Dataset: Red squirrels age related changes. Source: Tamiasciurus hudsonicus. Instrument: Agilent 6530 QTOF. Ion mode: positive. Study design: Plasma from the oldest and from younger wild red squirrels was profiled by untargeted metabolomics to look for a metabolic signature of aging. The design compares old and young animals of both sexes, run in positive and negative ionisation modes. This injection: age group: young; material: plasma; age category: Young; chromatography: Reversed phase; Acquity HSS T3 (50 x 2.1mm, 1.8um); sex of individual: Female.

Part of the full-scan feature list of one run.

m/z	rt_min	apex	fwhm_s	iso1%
659.505	27.10	3.8e3	9	46
842.666	27.10	3.5e3	11	78
764.181	27.10	3.4e3	7	-
701.497	27.10	3.2e3	5	-
716.472	27.11	3.3e3	8	63
693.544	27.12	1.2e4	8	48
702.498	27.12	2.3e3	6	-
662.571	27.13	2.9e3	8	48
759.618	27.15	2.7e3	9	-
909.737	27.15	2.6e3	6	-
864.644	27.15	2.3e3	13	69
881.623	27.17	2.9e3	9	70
809.587	27.17	2.5e3	11	-
923.763	27.17	2.3e3	43	-
420.319	27.18	1.1e4	9	59
897.753	27.18	2.9e3	15	-
896.609	27.19	3.5e3	7	71
837.680	27.20	3.7e3	7	-
885.571	27.20	2.9e3	5	-
815.702	27.21	4.3e3	6	-
816.695	27.21	3.4e3	6	-
185.108	27.21	2.8e3	14	-
896.759	27.23	2.5e3	24	-
903.736	27.25	2.7e3	42	-
897.756	27.28	2.6e3	33	-
646.595	27.28	2.6e3	7	41
139.982	27.29	2.7e3	33	-
873.695	27.30	8.4e3	46	-
656.598	27.30	3.0e3	7	46
827.701	27.31	4.8e3	13	55
867.678	27.31	4.6e3	11	-
885.557	27.31	3.5e3	7	-
889.661	27.32	3.5e3	9	42
753.471	27.32	2.9e3	7	52
452.810	27.32	2.4e3	7	-
128.981	27.32	2.3e3	9	-
129.030	27.33	2.3e3	23	-
711.574	27.33	2.3e3	21	48
888.647	27.34	4.8e3	8	-
866.664	27.35	7.8e3	12	-
874.699	27.35	5.8e3	37	41
885.549	27.35	3.4e3	83	-
909.743	27.36	3.1e3	22	68
706.629	27.40	2.5e3	14	46
182.971	27.40	6.2e3	14	-
440.809	27.44	6.5e3	9	57
922.608	27.44	2.4e3	7	-
272.949	27.45	3.0e3	104	-
812.687	27.46	2.8e3	8	68
654.640	27.48	7.5e3	8	49
892.683	27.48	2.4e3	11	-
185.109	27.49	2.6e3	14	-
758.593	27.51	3.0e3	16	61
631.530	27.54	5.4e3	7	42
144.972	27.54	2.3e3	17	-
128.980	27.56	2.5e3	18	-
695.703	27.57	2.7e3	7	68
290.929	27.57	2.7e3	20	-
667.670	27.59	4.9e3	8	50
604.603	27.60	1.3e4	7	48
330.785	27.60	2.5e3	7	43
890.666	27.62	3.2e3	15	-
305.018	27.63	3.0e3	34	-
868.686	27.64	5.9e3	10	63
185.112	27.66	2.9e3	27	-
167.070	27.69	3.2e3	6	-
685.553	27.69	3.1e3	27	-
827.705	27.69	2.6e3	37	65
167.068	27.70	3.5e3	90	-
185.114	27.71	2.8e3	4	-
909.763	27.71	2.4e3	16	-
895.738	27.72	2.6e3	41	-
719.561	27.73	3.2e3	9	52
687.570	27.78	4.0e3	21	-
610.352	27.79	2.7e3	12	-
648.630	27.80	1.3e4	8	56
630.618	27.80	7.0e3	8	46
343.791	27.80	2.3e3	8	45
693.683	27.81	3.1e3	9	50
376.313	27.84	5.4e3	8	-
693.544	27.84	3.1e3	9	51
760.617	27.84	3.0e3	17	60
128.983	27.84	2.3e3	21	-
139.982	27.85	2.5e3	32	-
633.570	27.86	2.7e3	15	58
688.570	27.86	2.5e3	21	-
185.114	27.89	2.6e3	7	-
657.548	27.90	2.3e3	9	57
147.954	27.92	2.7e3	24	-
773.653	27.92	2.6e3	9	59
897.714	27.96	2.5e3	6	-
159.001	27.96	3.2e3	5	-
185.111	27.96	2.7e3	13	-
890.657	27.96	2.3e3	13	-
427.327	27.97	1.3e4	11	55
895.676	27.97	4.2e3	3	-
910.616	27.97	3.9e3	6	81
905.674	27.97	2.4e3	4	-
840.679	27.98	2.3e3	9	-
290.929	27.99	2.7e3	16	-
907.751	27.99	2.6e3	4	-
619.528	28.06	8.3e3	7	42
976.747	28.08	2.5e3	44	-
185.109	28.10	2.7e3	4	-
897.744	28.10	2.6e3	70	-
896.741	28.10	2.5e3	5	-
975.743	28.12	3.2e3	51	-
841.711	28.13	2.4e3	15	68
670.607	28.15	4.6e3	10	-
823.679	28.16	6.1e3	38	64
909.549	28.17	2.4e3	66	53
669.547	28.21	3.6e3	8	-
920.741	28.22	7.5e3	70	-
695.561	28.22	4.1e3	9	-
185.110	28.22	2.9e3	9	-
646.611	28.23	5.7e3	8	49
919.737	28.27	1.2e4	71	-
139.978	28.27	2.4e3	4	-
272.951	28.31	2.7e3	6	-
633.508	28.31	1.4e4	8	45
856.687	28.31	3.8e3	12	57
305.018	28.31	3.0e3	14	-
669.655	28.35	4.6e3	8	-
936.742	28.35	2.6e3	47	-
935.739	28.37	3.6e3	50	-
668.654	28.38	9.1e3	9	-
128.978	28.46	2.4e3	8	-
672.625	28.46	2.5e3	8	-
139.980	28.46	2.3e3	22	-
847.590	28.47	4.3e3	8	59
885.678	28.48	2.3e3	8	-
618.620	28.50	1.1e4	8	45
681.688	28.51	3.7e3	9	53
881.517	28.52	2.6e3	48	-
844.682	28.57	3.7e3	13	61
603.534	28.60	2.4e3	15	50
908.772	28.62	2.9e3	94	-
147.955	28.62	2.6e3	74	-
128.981	28.68	2.3e3	11	-
701.551	28.70	6.6e3	24	52
861.694	28.70	2.4e3	46	-
885.676	28.71	3.8e3	11	-
685.605	28.71	2.6e3	5	-
903.744	28.72	2.4e3	28	-
684.628	28.73	3.5e3	10	-
659.526	28.74	7.0e3	5	49
659.531	28.76	5.9e3	5	-
857.518	28.81	4.1e3	40	-
885.672	28.82	4.5e3	41	67
671.561	28.83	1.6e4	10	48
673.579	28.83	2.8e3	12	38
185.111	28.86	3.0e3	45	-
575.506	28.89	2.6e3	42	-
685.560	28.91	2.7e3	10	-
829.712	28.94	3.4e3	16	56
629.550	28.97	2.7e3	13	47
182.973	29.01	5.5e3	51	-
128.983	29.01	2.3e3	16	-
903.741	29.03	2.8e3	43	-
214.988	29.07	2.4e3	18	-
896.742	29.11	2.6e3	70	-
922.756	29.16	4.9e3	30	-
894.711	29.16	3.2e3	20	-
272.950	29.18	2.3e3	41	-
921.752	29.19	8.1e3	33	-
305.018	29.25	2.9e3	12	-
660.627	29.26	4.2e3	8	49
185.111	29.27	2.6e3	7	-
893.711	29.32	3.3e3	29	-
892.682	29.33	4.0e3	13	-
305.019	29.34	3.2e3	39	-
454.825	29.36	2.6e3	12	-
870.697	29.36	8.3e3	13	62
629.551	29.41	3.7e3	10	52
905.763	29.44	3.3e3	42	63
685.550	29.46	4.2e3	42	-
185.112	29.47	2.8e3	9	-
214.988	29.48	2.6e3	24	-
923.757	29.49	2.9e3	38	-
128.984	29.53	2.4e3	18	-
933.725	29.57	2.5e3	21	72
632.636	29.60	1.3e4	9	50
695.703	29.60	4.9e3	9	51
344.800	29.61	2.9e3	8	40
723.733	29.61	2.6e3	10	-
924.746	29.68	2.4e3	11	-
147.956	29.70	2.3e3	5	-
698.642	29.71	2.5e3	9	-
855.746	29.75	2.3e3	4	-
